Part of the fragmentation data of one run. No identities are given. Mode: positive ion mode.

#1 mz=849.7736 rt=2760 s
(81.0070 17), (95.0991 21), (184.1080 22), (549.6340 43), (550.5311 60), (551.5681 13), (552.5350 24), (575.6021 55), (576.2050 15), (576.6650 100), (577.5620 25), (578.6660 69), (604.2841 10), (849.7740 14)

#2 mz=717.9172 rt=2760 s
(184.0371 38), (400.6910 46), (428.8070 86), (470.7860 31), (484.9200 36), (486.0370 34), (512.9890 100), (516.8140 30), (523.8990 43), (544.8130 29), (551.9310 30), (565.9160 30), (580.8571 52), (607.9070 49)

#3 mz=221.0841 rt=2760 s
(56.9670 8), (73.0440 24), (74.9661 9), (90.9581 19), (93.0191 9), (95.0720 5), (121.0591 6), (148.9841 100), (177.1240 5), (205.0470 4), (209.0170 8)

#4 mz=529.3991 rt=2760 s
(102.0871 91), (184.0860 100), (511.3730 15)

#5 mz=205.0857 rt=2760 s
(88.1220 59), (105.0060 48), (105.8590 35), (114.9240 60), (119.0821 34), (121.0250 35), (133.1010 47), (136.0851 37), (148.8871 47), (149.9621 100), (159.9540 37), (163.9000 51), (178.0050 91), (188.0270 37)

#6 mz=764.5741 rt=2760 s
(103.1141 5), (184.0980 100), (264.2081 5), (625.4770 7)

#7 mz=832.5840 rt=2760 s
(85.9940 7), (146.9490 11), (184.0621 54), (299.0550 8), (355.0990 26), (358.9481 4), (414.9361 5), (429.1171 7), (573.4740 8), (627.5670 14), (649.5530 100), (650.0660 5), (773.4200 8), (773.7810 6)

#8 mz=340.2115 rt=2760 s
(56.9640 100), (68.9960 31), (80.9790 29), (97.1171 49), (100.1180 59), (111.0511 37), (165.0810 51), (182.1091 30), (193.0990 34), (210.1420 42), (213.0631 58), (249.1380 76), (267.2180 42), (276.7080 34)

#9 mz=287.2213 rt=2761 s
(68.9601 43), (80.9751 31), (94.9211 33), (97.0180 31), (99.0360 100), (111.0681 70), (119.0231 29), (121.0121 30), (123.1011 35), (133.0800 31), (135.0831 31), (146.9910 31), (161.0561 32), (269.0251 50)

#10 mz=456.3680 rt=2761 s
(56.9580 15), (74.0400 100), (85.0941 69), (88.0251 38), (143.0710 15), (214.8821 14), (231.0051 36), (243.1430 25), (264.7421 16), (356.7980 57), (358.6530 26), (372.8180 16), (400.8250 19), (438.5070 34)

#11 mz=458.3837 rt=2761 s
(70.9120 11), (74.0360 23), (85.9531 12), (88.0830 91), (102.0480 35), (109.0480 19), (127.0920 100), (153.0441 14), (181.1970 42), (185.1000 21), (194.1310 12), (198.9940 30), (203.1320 27), (308.2021 73)

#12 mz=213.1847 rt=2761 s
(54.9650 92), (56.9730 100), (68.9300 98), (83.0770 48), (99.0650 39), (107.1071 39), (124.9920 31), (126.0100 32), (127.1150 32), (139.1170 41), (141.0731 45), (157.0450 50), (171.0081 62), (185.0371 38)

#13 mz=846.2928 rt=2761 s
(149.0631 19), (167.0150 46), (221.1011 69), (224.8871 72), (239.0910 100), (286.2771 50), (295.1030 40), (298.7521 26), (368.9460 40), (384.9620 24), (547.6220 22), (549.4280 41), (573.5981 21), (575.3500 47)

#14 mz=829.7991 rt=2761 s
(95.0490 4), (184.0620 16), (272.2000 13), (523.5590 48), (570.5710 100)

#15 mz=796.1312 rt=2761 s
(184.0310 100), (400.9590 9), (417.2670 13), (426.6860 8), (441.3551 8), (468.7341 17), (483.7471 12), (510.8830 8), (525.9431 11), (552.9271 43), (553.4200 12), (577.7130 10), (584.8401 22), (778.2600 10)

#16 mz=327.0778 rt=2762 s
(57.0761 8), (69.0460 6), (73.0501 11), (85.0720 5), (88.0170 5), (90.9491 6), (98.9910 26), (102.0630 5), (152.0551 4), (152.9800 7), (221.0820 81), (225.0070 50), (234.0680 8), (239.0980 100)

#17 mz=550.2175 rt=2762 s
(222.0350 5), (239.1241 6), (239.9820 5), (297.0500 4), (356.6680 36), (372.1671 4), (384.7791 100), (426.7770 63), (468.8330 39), (510.9330 17)

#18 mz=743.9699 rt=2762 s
(184.0620 46), (286.1151 63), (429.8900 20), (456.7161 20), (472.0270 17), (498.8410 24), (513.3630 19), (513.8320 36), (540.8190 40), (541.1740 30), (578.4310 16), (622.7620 100), (685.9060 17), (703.9750 19)

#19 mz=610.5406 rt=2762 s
(73.0200 6), (83.0390 5), (90.9250 10), (102.1320 8), (167.0921 6), (221.1870 12), (238.9510 22), (284.9181 29), (299.0550 18), (311.2150 6), (313.1841 8), (337.3760 9), (355.0880 100), (415.0280 13)

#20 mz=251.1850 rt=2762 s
(56.9571 52), (58.9271 71), (59.8871 24), (99.0101 19), (101.0340 41), (102.1090 21), (148.9871 35), (150.0201 17), (163.1250 21), (191.2221 18), (196.1250 68), (224.1100 47), (234.1040 56), (235.0680 100)

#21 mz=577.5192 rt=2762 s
(67.0321 38), (69.0440 45), (71.0620 56), (81.0840 80), (83.0300 79), (85.1100 52), (95.0820 100), (97.0061 65), (109.1130 84), (123.1570 63), (135.0630 57), (239.1660 51), (247.2160 30), (265.2090 46)

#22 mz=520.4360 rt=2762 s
(73.9920 5), (88.0441 8), (102.1251 100), (104.1040 21), (159.0320 4), (184.0240 53), (264.2541 7), (299.0760 6), (300.1511 4), (382.3391 4), (502.3360 12)

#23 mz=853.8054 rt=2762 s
(85.0670 19), (95.1071 13), (183.9781 39), (551.5020 35), (552.4540 30), (552.8630 9), (554.3900 10), (579.4160 16), (579.7460 34), (580.1040 12), (580.4980 100), (670.6251 7), (703.8790 9), (818.7720 9)

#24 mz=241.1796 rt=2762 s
(54.9260 65), (56.9671 100), (68.9631 76), (71.0311 47), (73.0240 22), (83.0680 64), (105.1080 38), (107.0730 23), (121.0890 28), (135.0100 22), (139.1240 23), (185.0391 48), (213.1280 34), (223.1191 48)

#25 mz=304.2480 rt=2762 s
(54.9340 4), (69.0070 34), (81.1061 5), (99.0330 7), (111.1320 100), (113.0331 21), (198.9730 5)

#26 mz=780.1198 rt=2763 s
(146.9380 37), (184.0750 100), (424.9150 11), (466.8000 13), (499.8220 12), (523.8480 31), (550.8810 33), (551.2601 18), (555.8881 11), (575.4921 25), (583.0820 51), (597.5071 100), (719.9690 19), (721.4900 68)

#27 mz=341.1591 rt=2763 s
(54.9120 8), (56.9761 19), (70.9721 9), (73.0071 99), (75.0401 5), (81.0280 6), (85.0520 6), (91.0601 100), (97.0701 5), (99.0691 56), (324.9720 34)

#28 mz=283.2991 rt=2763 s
(54.9371 11), (88.0171 35), (142.1131 100)

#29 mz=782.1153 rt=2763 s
(88.1141 14), (184.0880 100), (184.9980 10), (553.9430 12)

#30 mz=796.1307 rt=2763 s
(102.1220 100), (103.0190 14), (184.0391 16), (328.2580 4), (384.7390 5), (401.1640 6), (511.8370 7), (523.4271 11), (537.4050 5), (553.9871 6), (585.9140 7), (641.7700 6), (741.3110 4)

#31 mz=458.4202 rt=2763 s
(73.9840 11), (88.1030 95), (102.1130 32), (127.0891 100), (181.0120 10), (185.0360 12), (199.1240 32), (203.1540 39), (326.1840 9), (358.7200 19), (398.2420 10), (405.3070 8), (441.1771 21), (451.2940 13)

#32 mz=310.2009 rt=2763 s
(56.9410 31), (59.9871 12), (68.8930 16), (81.0130 10), (83.0880 19), (97.0570 28), (101.0421 100), (121.0570 8), (123.0940 15), (135.0751 10), (149.1420 10), (191.0630 12), (265.1450 23), (293.0690 8)

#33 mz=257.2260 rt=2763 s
(54.9400 40), (56.9680 100), (68.9810 37), (70.9970 54), (81.0860 39), (82.9761 28), (95.0890 34), (108.0951 27), (121.1540 30), (142.0231 27), (182.9991 39), (201.0621 40), (211.1980 30), (239.2220 28)

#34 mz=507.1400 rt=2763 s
(90.0210 13), (102.0260 17), (123.0220 100), (124.0820 31), (133.1451 11), (354.0660 26), (369.2860 12), (381.9850 93), (395.8480 15), (410.8450 11), (423.8381 54), (465.9690 28), (479.7110 14), (490.2540 13)

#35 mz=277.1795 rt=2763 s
(54.9290 25), (56.9720 100), (60.0820 31), (162.0621 30), (166.2180 30), (178.1831 29), (193.9820 29), (203.9181 28), (218.1680 31), (221.2441 27), (222.2400 57), (232.0111 26), (236.0591 77), (261.0481 39)

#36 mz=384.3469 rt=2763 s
(56.9600 7), (58.9680 11), (88.0840 5), (102.1020 5), (328.1871 7), (356.7410 100)

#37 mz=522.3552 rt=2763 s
(86.0590 9), (87.9450 10), (102.1020 9), (104.1350 73), (149.0250 5), (184.0330 100), (221.1790 5), (224.0100 5), (257.8600 12), (265.2150 7), (283.0970 5), (285.9520 5), (400.8440 6), (504.3870 20)

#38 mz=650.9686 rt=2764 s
(264.1761 11), (354.7921 17), (382.9050 11), (397.8540 8), (398.6800 6), (424.7890 39), (439.9420 6), (466.8510 53), (481.6810 10), (482.0240 16), (508.9410 51), (523.9910 40), (551.0240 100), (582.9670 20)

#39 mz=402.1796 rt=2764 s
(99.0571 100), (100.0920 30), (148.9970 22), (166.9971 25), (171.0701 21), (221.1510 37), (222.1150 48), (225.0600 86), (226.0390 86), (239.0520 44), (239.9681 57), (296.1200 94), (299.9990 31), (314.0911 21)

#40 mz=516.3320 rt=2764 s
(88.0451 12), (102.1330 100), (119.1001 19), (355.2340 10), (415.1440 4)

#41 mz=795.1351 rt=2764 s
(81.0570 5), (102.0851 100), (102.9090 5), (183.8870 8), (184.2290 13), (356.7070 6), (467.9801 8), (525.0510 6), (525.9870 5), (552.0560 19), (553.0740 6), (553.3790 6), (584.1741 5), (630.0720 5)

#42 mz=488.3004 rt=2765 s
(59.9661 9), (70.9740 4), (74.0530 100), (88.0440 19), (102.9450 5), (119.1171 46), (133.1230 5), (135.0471 10), (327.2630 42), (411.3450 4), (444.1501 7), (469.8280 5), (470.2610 6), (471.0191 5)

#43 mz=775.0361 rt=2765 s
(314.3600 54), (315.2980 100), (383.6980 24), (425.7970 25), (440.7390 16), (467.8250 31), (509.9011 69), (513.8701 35), (525.9330 15), (541.8771 28), (551.8000 15), (577.9240 24), (604.9791 29), (714.9850 31)

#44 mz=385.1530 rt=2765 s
(72.9941 20), (91.0000 36), (149.0671 40), (166.9911 22), (221.1160 41), (223.0880 45), (225.0480 74), (226.2070 20), (226.9850 100), (239.1090 26), (241.0840 54), (299.0330 25), (301.1640 43), (359.0141 40)

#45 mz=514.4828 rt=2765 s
(88.1220 100), (89.0950 20), (371.8130 7), (399.9040 5)

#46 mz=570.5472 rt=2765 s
(67.0530 34), (69.0100 39), (70.9990 96), (81.0041 66), (83.0621 54), (84.9650 46), (95.1000 100), (97.0171 37), (111.0731 39), (121.0771 54), (133.0750 37), (135.0481 35), (254.2711 39), (272.2860 75)

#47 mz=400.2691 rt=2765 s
(54.9020 28), (56.9751 84), (71.0600 46), (111.0891 44), (128.9590 38), (147.0160 25), (165.0981 23), (199.0541 66), (239.0840 35), (249.2000 100), (267.0770 64), (276.8710 23), (277.2840 44), (295.1320 65)

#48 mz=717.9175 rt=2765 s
(88.0200 32), (184.0430 100), (357.8490 24), (387.7090 37), (426.7810 46), (427.6570 30), (468.9030 56), (471.7270 27), (486.7610 27), (517.7980 24), (524.7051 69), (581.8660 31), (609.0140 45), (658.7330 37)

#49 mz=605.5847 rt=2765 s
(66.9570 27), (69.0300 35), (70.9751 41), (81.0950 68), (82.9840 63), (85.0810 28), (95.0911 83), (97.0581 56), (109.1271 48), (121.0850 30), (265.1601 45), (299.2220 75), (346.2860 100), (570.5941 75)

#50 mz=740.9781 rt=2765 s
(166.7980 23), (184.1110 100), (185.1200 93), (409.8940 27), (447.2140 23), (451.9351 50), (493.8270 33), (504.3110 21), (508.7340 64), (535.9230 63), (551.5771 55), (617.7451 65), (618.0650 76), (712.0540 22)

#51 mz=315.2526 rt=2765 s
(54.9900 39), (56.8930 70), (71.0910 49), (87.9641 39), (91.9541 31), (95.0000 41), (96.0741 29), (121.0290 35), (138.9660 61), (140.0540 48), (150.0371 25), (202.9040 53), (204.0580 43), (216.0920 100)

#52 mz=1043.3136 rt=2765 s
(356.7631 23), (384.7630 44), (426.7820 40), (441.7500 16), (467.8710 21), (468.7761 45), (483.8600 22), (509.9301 19), (510.9010 27), (524.8190 13), (525.8630 32), (550.8210 13), (552.9650 100), (584.8610 21)

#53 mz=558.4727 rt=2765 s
(80.9080 6), (102.0670 11), (127.0601 12), (128.1581 15), (144.0101 8), (235.1180 8), (369.2950 21), (370.1920 69), (370.8560 9), (373.4590 8), (397.4120 41), (397.9960 13), (398.3770 100), (401.8931 12)

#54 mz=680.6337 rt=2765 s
(122.8730 26), (267.2110 23), (388.7070 21), (496.0220 23), (496.3970 24), (515.8201 24), (551.3260 81), (552.2380 97), (583.9540 20), (593.5240 24), (608.3130 100), (645.6870 87), (663.7070 35), (664.6190 74)

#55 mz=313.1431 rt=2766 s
(54.9990 23), (56.9101 29), (71.0950 27), (81.0270 41), (91.1121 46), (92.0510 30), (111.0311 18), (121.1350 50), (139.0710 100), (148.9850 43), (185.0540 30), (203.1360 86), (224.9971 20), (226.0320 29)

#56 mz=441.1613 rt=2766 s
(58.9370 42), (59.9800 39), (74.0561 23), (88.1090 100), (99.0310 74), (99.9670 30), (102.0450 32), (175.0260 16), (352.9770 21), (355.6631 13), (357.0750 18), (358.0500 35), (372.0340 64), (400.0231 30)

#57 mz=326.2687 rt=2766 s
(56.9640 20), (58.9241 100), (70.9810 19), (85.0950 8), (89.0960 14), (117.0970 8), (120.9421 12), (142.0480 7), (165.0660 6), (182.9730 27), (207.0651 10), (241.9560 84), (266.1951 6), (284.0160 7)

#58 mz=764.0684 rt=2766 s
(88.0840 42), (102.0980 100), (287.2590 6), (299.0070 4), (398.3300 4), (424.0271 5), (483.9160 6), (496.8241 9), (509.9791 5), (523.0970 8), (548.9910 4), (567.3140 5), (582.2430 5), (621.0471 7)

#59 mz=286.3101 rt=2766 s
(56.9420 100), (68.9400 30), (71.0241 38), (83.0971 12), (85.0930 25), (95.0621 13), (111.0210 17), (123.1040 12), (125.1520 10), (153.0851 15), (218.8311 13), (225.1260 10), (240.8190 14), (269.9640 16)

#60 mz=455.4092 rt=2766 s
(56.9640 20), (94.9701 25), (102.0210 23), (111.0671 21), (149.1940 26), (167.2030 14), (183.9921 16), (185.0430 17), (202.1571 21), (231.1671 100), (356.0940 19), (357.8161 33), (371.7590 17), (437.2891 20)

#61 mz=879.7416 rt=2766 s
(85.0961 9), (95.0211 23), (97.0660 11), (109.1100 10), (150.9951 8), (184.0590 23), (577.6130 43), (578.5300 81), (578.9990 11), (579.5360 56), (580.5390 97), (605.5600 43), (606.6420 100), (623.4631 11)

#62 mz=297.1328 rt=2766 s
(54.9630 16), (57.0181 17), (69.0290 11), (72.9700 25), (75.0290 9), (81.0170 9), (83.0541 9), (91.0740 26), (93.0350 11), (224.9850 44), (226.0670 24), (227.0390 100), (228.9490 16), (283.0080 22)

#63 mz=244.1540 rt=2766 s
(54.9590 77), (57.0111 6), (72.9590 32), (83.0291 100), (84.9870 4), (94.9950 6), (111.9920 7), (114.0460 6), (129.9631 6), (159.9270 7), (184.2140 5), (187.8700 5), (216.0871 15), (226.1880 8)

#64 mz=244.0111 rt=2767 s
(54.9380 78), (72.9950 35), (83.0041 72), (84.0800 61), (99.0050 69), (118.9510 43), (129.0160 39), (133.1591 29), (134.9581 26), (161.0000 71), (162.9300 100), (175.0781 30), (203.1361 30), (217.0330 45)

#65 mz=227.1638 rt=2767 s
(55.0271 100), (72.9531 21), (83.0490 50)

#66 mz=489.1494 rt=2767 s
(73.9970 54), (91.1120 27), (105.0020 100), (123.0181 81), (328.2541 17), (377.2550 19), (400.8480 34), (411.0030 95), (411.3100 33), (418.4881 28), (418.8960 37), (419.2260 62), (446.9831 19), (471.5011 17)

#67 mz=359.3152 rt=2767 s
(54.9711 8), (56.9920 26), (71.0310 13), (73.0460 17), (81.0871 11), (95.0460 17), (96.9341 9), (99.0510 100), (100.0480 41), (123.1040 7), (177.0811 12), (270.2460 13), (341.0050 9), (341.3891 10)

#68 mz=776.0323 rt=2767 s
(356.6800 22), (384.8311 34), (426.8640 44), (441.6940 22), (468.9050 55), (483.8170 40), (510.9211 100), (514.7980 45), (526.8410 27), (542.9840 47), (578.9730 32), (591.9180 25), (606.0160 41), (716.0410 37)

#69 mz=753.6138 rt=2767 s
(86.1210 4), (184.0101 100), (185.0141 26), (186.1001 13), (570.5800 5)

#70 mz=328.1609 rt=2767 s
(57.0240 6), (73.0740 7), (91.1011 6), (98.8750 10), (153.0421 4), (221.0820 78), (225.0800 32), (234.0590 8), (239.1431 100)

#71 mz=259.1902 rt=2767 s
(56.9901 54), (68.9450 35), (94.9540 49), (100.9820 83), (109.0890 54), (110.9901 85), (119.0820 36), (123.0750 100), (128.9720 66), (133.0200 70), (147.0420 52), (174.9990 41), (199.0291 35), (217.0231 61)

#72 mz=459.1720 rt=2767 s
(72.9791 42), (149.0040 78), (159.0440 51), (167.0980 90), (168.0540 42), (221.0340 53), (222.0891 56), (224.8200 67), (226.0750 100), (239.1340 93), (240.1750 72), (299.7610 43), (300.1820 56), (383.3741 86)

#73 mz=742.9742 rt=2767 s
(184.0410 78), (383.7261 22), (411.7640 45), (426.6891 25), (468.7690 38), (494.8290 18), (495.7670 37), (496.1740 36), (509.8000 18), (510.8240 48), (511.3110 20), (536.8280 22), (537.9890 71), (619.8821 100)

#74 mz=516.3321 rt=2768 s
(85.0860 15), (90.9960 11), (102.0361 100), (103.1131 42), (166.8840 12), (202.1730 9), (221.0380 56), (225.0790 56), (238.9700 55), (285.0630 9), (295.0911 11), (299.0861 10), (355.1700 14), (356.1940 13)

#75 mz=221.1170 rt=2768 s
(73.0310 87), (74.0281 52), (74.9710 5), (86.9770 8), (91.0280 100), (92.0451 46), (94.9730 7), (95.9461 4), (137.0690 5), (138.0531 9), (161.9790 7), (166.0170 10), (176.0310 4), (179.9710 11)

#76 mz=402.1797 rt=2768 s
(57.0050 42), (71.0861 51), (151.0020 36), (223.1011 33), (225.9550 100), (227.0410 88), (228.0090 48), (241.0341 41), (241.9110 64), (295.9730 37), (296.9680 40), (298.0400 73), (300.1071 48), (300.8860 35)

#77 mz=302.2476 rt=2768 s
(54.9860 12), (57.0100 6), (85.0850 5), (99.0451 100), (102.1141 7), (140.9621 4), (213.0070 8)

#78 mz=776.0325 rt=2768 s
(384.6581 25), (385.8200 44), (427.7970 52), (442.8141 35), (470.0410 35), (510.7511 29), (511.8130 100), (515.9030 43), (542.9550 28), (543.8790 65), (580.0620 71), (592.9041 30), (606.9460 42), (717.0261 82)

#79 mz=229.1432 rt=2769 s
(54.9310 84), (56.9811 57), (69.0430 100), (71.0570 38), (83.0540 49), (88.0720 68), (95.1310 67), (104.9560 57), (108.0940 83), (109.0670 46), (114.1010 49), (115.0990 37), (150.9431 68), (173.0230 43)

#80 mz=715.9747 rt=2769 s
(384.7840 80), (399.8021 33), (426.7581 83), (441.7590 39), (468.8460 88), (483.6910 33), (484.1211 27), (510.9660 100), (514.9060 54), (536.8000 19), (542.9850 61), (578.8710 89), (591.9431 20), (605.9780 38)

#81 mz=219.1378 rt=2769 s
(44.9281 18), (55.9150 7), (83.0690 19), (100.1141 100), (101.0991 24), (102.0301 11), (111.0930 33), (112.1050 38), (129.0051 18), (129.9841 6), (155.1040 14), (156.0500 53), (173.0570 7), (174.0470 35)

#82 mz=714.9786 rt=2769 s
(355.7650 37), (383.7981 72), (425.8290 100), (440.6870 50), (467.9440 57), (482.8841 23), (494.6611 32), (509.9340 83), (513.8230 52), (541.9120 27), (563.1140 26), (563.8410 33), (577.9930 87), (605.1940 25)

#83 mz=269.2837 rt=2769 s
(54.9561 33), (56.9481 14), (69.0211 9), (71.0900 7), (81.0530 6), (85.1040 5), (97.0730 4), (99.0181 100), (213.1951 7)

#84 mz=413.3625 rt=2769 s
(57.0000 99), (69.0190 33), (71.0741 100), (74.0170 28), (100.1400 24), (111.0120 71), (125.1080 26), (129.0050 78), (147.0631 24), (189.0700 37), (203.1661 31), (285.6971 34), (358.0380 90), (385.4760 36)

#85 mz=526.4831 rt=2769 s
(89.0891 37), (100.1370 100), (102.1360 48), (133.0370 22), (176.9701 12), (184.1980 23), (202.1080 13), (327.1620 24), (372.6880 14), (375.6720 11), (376.0860 16), (400.0811 10), (442.6880 14), (476.2870 38)

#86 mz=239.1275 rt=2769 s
(44.9211 27), (54.9360 9), (57.0150 29), (73.0210 47), (81.0250 9), (89.0731 28), (90.9660 45), (95.0701 20), (97.0500 9), (104.9920 24), (109.0911 13), (123.0890 14), (183.0390 13), (221.1060 100)

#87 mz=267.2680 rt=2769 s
(56.9520 100), (68.9821 23), (83.0980 17), (94.9940 19), (97.0970 26), (98.9581 29), (109.0500 27), (119.0491 15), (123.0780 21), (137.0600 22), (148.9960 19), (164.9860 17), (211.1750 15), (249.1550 25)

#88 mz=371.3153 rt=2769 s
(72.9670 60), (75.0301 17), (91.0660 61), (101.0120 15), (111.0800 23), (129.0160 24), (130.0230 14), (270.9410 16), (285.0770 34), (285.9700 13), (286.8730 100), (354.9980 13), (355.2980 13), (357.0050 60)

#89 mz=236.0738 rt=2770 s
(55.9530 10), (56.9450 50), (58.0490 17), (76.8990 7), (95.0670 28), (102.0850 24), (104.1260 11), (104.9381 6), (133.0850 15), (135.0230 6), (140.9570 46), (179.1110 9), (180.0610 43), (219.0560 100)

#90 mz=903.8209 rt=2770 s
(95.1141 6), (121.1280 5), (135.0971 7), (601.6900 5), (602.4780 6), (602.8150 8), (603.6890 40), (604.6500 100), (605.6151 10), (606.4910 6)

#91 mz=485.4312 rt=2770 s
(97.1331 14), (101.1151 14), (102.0960 100), (103.1340 15), (184.2220 18), (202.1680 39), (227.0761 13), (281.0120 9), (357.2770 9), (373.8380 11), (401.4670 16), (401.9120 10), (405.9370 9), (440.2021 10)

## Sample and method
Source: Homo sapiens
MS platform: Orbitrap Eclipse
Method: MS/MS in quadrupole linear ion trap
Material: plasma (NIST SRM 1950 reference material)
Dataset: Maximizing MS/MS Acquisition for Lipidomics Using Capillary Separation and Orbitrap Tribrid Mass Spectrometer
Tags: lipidomics, nanoLC, tribrid instrument
